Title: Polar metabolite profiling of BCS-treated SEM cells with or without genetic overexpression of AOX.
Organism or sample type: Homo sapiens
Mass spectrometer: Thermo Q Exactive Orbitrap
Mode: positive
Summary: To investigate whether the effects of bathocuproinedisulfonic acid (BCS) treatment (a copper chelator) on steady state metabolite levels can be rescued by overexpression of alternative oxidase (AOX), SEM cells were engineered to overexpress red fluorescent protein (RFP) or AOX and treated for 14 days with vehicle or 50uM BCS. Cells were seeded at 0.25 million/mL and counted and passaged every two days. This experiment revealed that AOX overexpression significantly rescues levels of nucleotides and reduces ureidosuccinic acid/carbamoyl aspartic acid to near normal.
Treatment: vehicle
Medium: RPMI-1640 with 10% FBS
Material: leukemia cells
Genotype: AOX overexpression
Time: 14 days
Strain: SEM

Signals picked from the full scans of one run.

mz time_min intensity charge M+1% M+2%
523.569 9.31 2.4e5 - - -
847.126 9.31 2.1e5 - - -
409.074 9.31 2.0e5 - - -
686.090 9.31 2.0e5 - - -
130.061 9.31 1.6e5 - - -
235.633 9.31 1.6e5 - - -
433.105 9.31 1.0e5 - - -
102.127 9.34 4.4e5 - - -
190.118 9.34 2.1e5 - - -
368.047 9.34 2.1e5 - - -
559.054 9.34 1.4e5 - - -
249.184 9.34 1.1e5 - - -
458.084 9.34 9.7e4 - - -
551.072 9.36 5.9e5 1 35 -
157.060 9.36 3.8e5 - - -
321.091 9.36 3.5e5 - - -
301.112 9.36 3.2e5 - - -
265.111 9.36 3.0e5 - - -
483.107 9.36 2.5e5 - - -
70.028 9.36 2.3e5 - - -
360.148 9.36 1.5e5 - - -
277.102 9.36 1.3e5 - - -
342.100 9.36 1.2e5 - - -
245.076 9.36 1.0e5 - - -
393.288 9.36 8.4e4 - - -
115.050 9.36 7.8e4 - - -
89.034 9.36 5.9e4 - - -
492.112 9.39 4.9e5 - - -
155.042 9.39 3.4e5 - - -
742.087 9.39 2.8e5 - - -
415.026 9.39 1.7e5 - - -
98.023 9.39 1.5e5 - - -
317.076 9.39 1.5e5 - - -
136.112 9.39 1.3e5 - - -
305.057 9.39 1.3e5 - - -
457.155 9.39 1.1e5 - - -
244.081 9.39 1.1e5 - - -
338.093 9.39 6.9e4 - - -
439.032 9.39 6.2e4 - - -
743.084 9.41 5.5e5 - - -
329.060 9.41 4.5e5 - - -
473.117 9.41 4.0e5 - - -
567.048 9.41 3.6e5 - - -
188.055 9.41 3.4e5 - - -
239.065 9.41 2.9e5 - - -
693.128 9.41 2.8e5 1 36 -
323.143 9.41 1.9e5 - - -
296.096 9.41 1.5e5 - - -
164.055 9.41 9.3e4 - - -
245.112 9.41 8.8e4 - - -
185.091 9.41 8.6e4 - - -
182.027 9.41 7.1e4 - - -
294.081 9.44 4.3e5 - - -
365.103 9.44 3.8e5 - - -
281.061 9.44 3.6e5 - - -
461.014 9.44 2.8e5 - - -
333.105 9.44 2.7e5 - - -
233.026 9.44 2.7e5 - - -
398.014 9.44 2.7e5 - - -
172.060 9.44 2.2e5 - - -
417.042 9.44 1.7e5 - - -
234.076 9.44 1.5e5 - - -
415.078 9.44 1.5e5 - - -
263.073 9.44 1.4e5 - - -
134.044 9.44 1.3e5 - - -
303.081 9.44 1.2e5 - - -
255.058 9.44 1.1e5 - - -
160.060 9.44 1.1e5 - - -
434.331 9.44 6.5e4 - - -
88.112 9.46 4.9e5 - - -
250.091 9.46 3.8e5 - - -
212.052 9.46 3.6e5 - - -
323.107 9.46 2.9e5 - - -
364.103 9.46 2.1e5 - - -
427.097 9.46 2.1e5 - - -
274.102 9.46 1.8e5 - - -
178.070 9.46 1.5e5 - - -
240.107 9.46 1.1e5 - - -
222.097 9.46 9.6e4 - - -
127.039 9.46 5.8e4 - - -
145.049 9.46 5.6e4 - - -
508.108 9.49 6.1e5 1 14 -
361.181 9.49 5.3e5 1 16 -
302.097 9.49 4.5e5 - - -
247.092 9.49 3.1e5 - - -
552.099 9.49 2.9e5 - - -
666.128 9.49 2.8e5 - - -
96.044 9.49 2.0e5 - - -
289.054 9.49 1.9e5 - - -
306.080 9.49 1.7e5 - - -
367.094 9.49 1.5e5 - - -
100.075 9.49 1.5e5 - - -
79.043 9.49 1.3e5 - - -
256.092 9.49 1.1e5 - - -
143.056 9.49 1.1e5 - - -
126.055 9.49 1.0e5 - - -
92.046 9.49 1.0e5 - - -
361.170 9.49 9.9e4 - - -
392.061 9.49 8.3e4 - - -
298.038 9.49 8.1e4 - - -
